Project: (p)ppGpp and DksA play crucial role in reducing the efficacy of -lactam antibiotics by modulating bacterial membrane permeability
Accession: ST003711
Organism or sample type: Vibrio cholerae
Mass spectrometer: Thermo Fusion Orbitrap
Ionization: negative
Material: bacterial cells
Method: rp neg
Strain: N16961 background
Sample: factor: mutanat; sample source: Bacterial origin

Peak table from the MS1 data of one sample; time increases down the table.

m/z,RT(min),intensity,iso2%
126.8808,12.50,3.5e3,-
537.9007,12.53,1.0e4,-
201.9324,12.53,9.2e3,-
461.8812,12.53,5.0e3,-
566.9037,12.53,4.6e3,-
367.9066,12.53,4.3e3,-
136.9834,12.53,4.1e3,-
289.9351,12.53,3.4e3,-
340.8996,12.56,8.1e3,-
91.2350,12.56,6.7e3,-
90.7729,12.56,6.5e3,-
202.9609,12.56,5.3e3,-
408.8872,12.56,5.2e3,-
186.9340,12.56,4.8e3,-
244.9716,12.59,6.8e3,-
554.8909,12.59,4.5e3,-
595.8599,12.59,3.9e3,-
155.0712,12.59,3.9e3,-
220.9659,12.59,2.6e3,-
166.9941,12.62,6.1e3,-
222.9497,12.62,4.9e3,-
444.8910,12.62,4.8e3,-
315.8778,12.62,4.6e3,-
502.8773,12.62,3.7e3,-
90.9925,12.65,1.2e4,-
184.9503,12.65,8.3e3,-
486.9037,12.65,5.9e3,-
146.9828,12.65,4.3e3,-
91.0141,12.68,1.5e4,-
320.9534,12.68,5.3e3,-
152.9253,12.68,4.6e3,-
104.0351,12.68,4.2e3,-
118.9306,12.68,3.7e3,-
269.2125,12.68,3.3e3,-
193.9520,12.68,2.6e3,-
561.5405,12.71,8.2e3,-
298.9434,12.71,4.0e3,-
179.0349,12.71,3.9e3,-
306.9242,12.71,3.6e3,-
222.9500,12.71,3.5e3,-
367.9187,12.71,3.2e3,-
112.9990,12.74,1.3e4,-
177.9570,12.74,1.2e4,-
418.9159,12.74,8.0e3,-
584.1738,12.74,4.1e3,-
307.8959,12.74,3.2e3,-
136.8630,12.76,1.9e4,-
346.0560,12.76,2.7e3,-
232.9351,12.79,5.0e3,-
416.8473,12.79,3.4e3,-
134.0471,12.82,3.0e4,-
595.6640,12.82,2.1e4,-
90.9928,12.82,1.6e4,-
242.9760,12.82,8.9e3,-
200.0631,12.82,4.0e3,-
237.9562,12.85,4.1e3,-
110.9851,12.85,3.8e3,-
192.9934,12.88,2.5e4,-
511.8532,12.88,4.9e3,-
365.8837,12.88,3.4e3,-
151.0399,12.88,3.0e3,-
596.1657,12.91,1.1e4,-
410.9354,12.91,3.7e3,-
177.0404,12.91,3.2e3,-
524.6267,12.94,5.1e3,-
201.8893,12.94,5.0e3,-
365.8887,12.94,4.7e3,-
193.9519,12.94,3.8e3,-
111.0086,12.94,3.7e3,-
232.9446,12.94,3.1e3,-
91.0143,12.97,1.5e4,-
270.9710,12.97,1.2e4,-
90.9934,12.97,1.1e4,-
554.8909,12.97,4.6e3,-
164.9984,13.00,4.7e3,-
455.8639,13.00,3.3e3,-
76.0119,13.00,2.9e3,-
194.8557,13.00,2.4e3,-
83.0500,13.03,2.2e3,-
376.9230,13.06,5.0e3,-
476.8746,13.06,4.2e3,-
172.9413,13.06,3.5e3,-
134.0470,13.09,3.2e4,-
174.8286,13.09,6.5e3,-
173.1183,13.09,4.2e3,-
204.9934,13.09,4.2e3,-
421.8838,13.09,3.8e3,-
327.8594,13.09,3.7e3,-
114.9896,13.12,7.8e3,-
354.9454,13.12,3.7e3,-
272.9122,13.12,3.2e3,-
286.9189,13.12,3.0e3,-
73.0293,13.15,5.0e3,-
135.0311,13.15,3.3e3,-
159.0074,13.15,2.9e3,-
91.2345,13.18,6.0e3,-
171.8317,13.18,5.0e3,-
191.0197,13.18,3.8e3,-
410.9354,13.18,3.5e3,-
344.9116,13.18,3.4e3,-
229.9637,13.18,3.4e3,-
143.1076,13.18,3.3e3,-
318.9298,13.21,3.4e3,-
151.0399,13.21,3.2e3,-
222.9502,13.24,3.8e3,-
378.8966,13.24,3.0e3,-
180.8996,13.27,3.1e4,-
197.8898,13.27,2.9e4,-
216.8771,13.27,2.5e4,-
102.9486,13.27,2.4e4,-
170.8707,13.27,2.3e4,-
191.8550,13.27,1.9e4,-
172.8678,13.27,1.5e4,-
275.9062,13.27,1.5e4,-
136.9097,13.27,1.5e4,-
188.9331,13.27,1.4e4,-
141.8680,13.27,1.3e4,-
224.9088,13.27,1.3e4,-
163.9287,13.27,1.3e4,-
241.8992,13.27,1.2e4,-
199.8869,13.27,1.1e4,-
343.8937,13.27,1.1e4,-
126.8809,13.27,1.0e4,-
144.9432,13.27,1.0e4,-
182.8966,13.27,9.9e3,-
189.9316,13.27,7.7e3,-
143.8650,13.27,7.3e3,-
159.8786,13.27,7.1e3,-
227.9669,13.27,4.3e3,-
439.0858,13.27,4.2e3,-
130.9575,13.27,4.0e3,-
138.8600,13.27,3.7e3,-
262.9118,13.27,3.4e3,-
137.8989,13.27,2.8e3,-
158.8466,13.30,4.7e3,-
232.9445,13.30,4.4e3,-
76.0119,13.30,3.4e3,-
94.9948,13.30,3.4e3,-
364.8965,13.30,3.3e3,-
91.2350,13.33,7.7e3,-
90.7736,13.33,5.3e3,-
186.9340,13.33,4.4e3,-
126.0195,13.33,2.9e3,-
185.1183,13.33,2.5e3,-
240.9030,13.36,4.0e3,-
208.9414,13.36,2.6e3,-
91.0141,13.39,1.5e4,-
286.9190,13.39,4.8e3,-
387.8759,13.39,3.8e3,-
250.1450,13.39,3.3e3,-
285.9431,13.39,3.3e3,-
127.0017,13.39,3.1e3,-
167.9729,13.42,3.6e3,-
218.9315,13.42,3.0e3,-
112.9991,13.45,1.7e4,-
90.9953,13.45,1.1e4,-
482.8996,13.45,4.1e3,-
112.0402,13.45,2.6e3,-
90.9925,13.48,1.4e4,-
157.8629,13.48,3.9e3,-
203.8444,13.48,3.8e3,-
85.0293,13.48,3.7e3,-
196.9450,13.51,9.6e3,-
201.1132,13.51,3.3e3,-
143.1076,13.51,3.2e3,-
308.9352,13.54,6.9e3,-
170.9459,13.54,4.7e3,-
123.9463,13.54,4.6e3,-
184.9857,13.54,4.3e3,-
222.9848,13.54,3.4e3,-
596.6666,13.57,4.4e3,-
527.8721,13.57,2.9e3,-
412.8989,13.60,5.6e3,-
460.8557,13.60,4.2e3,-
220.8452,13.60,3.9e3,-
169.0869,13.60,3.4e3,-
94.9948,13.60,2.8e3,-
367.9188,13.60,2.7e3,-
282.8414,13.63,4.4e3,-
314.9529,13.63,4.2e3,-
442.0527,13.63,3.9e3,-
292.9584,13.63,3.1e3,-
480.8863,13.63,2.9e3,-
212.9292,13.68,4.2e3,-
605.8885,13.68,2.8e3,-
507.8761,13.71,3.9e3,-
359.8713,13.71,3.3e3,-
125.0243,13.71,3.0e3,-
199.8502,13.71,2.3e3,-
356.8308,13.74,3.6e3,-
263.8559,13.74,2.5e3,-
536.0854,13.74,2.3e3,-
117.0192,13.83,3.0e4,-
91.0142,13.83,1.4e4,-
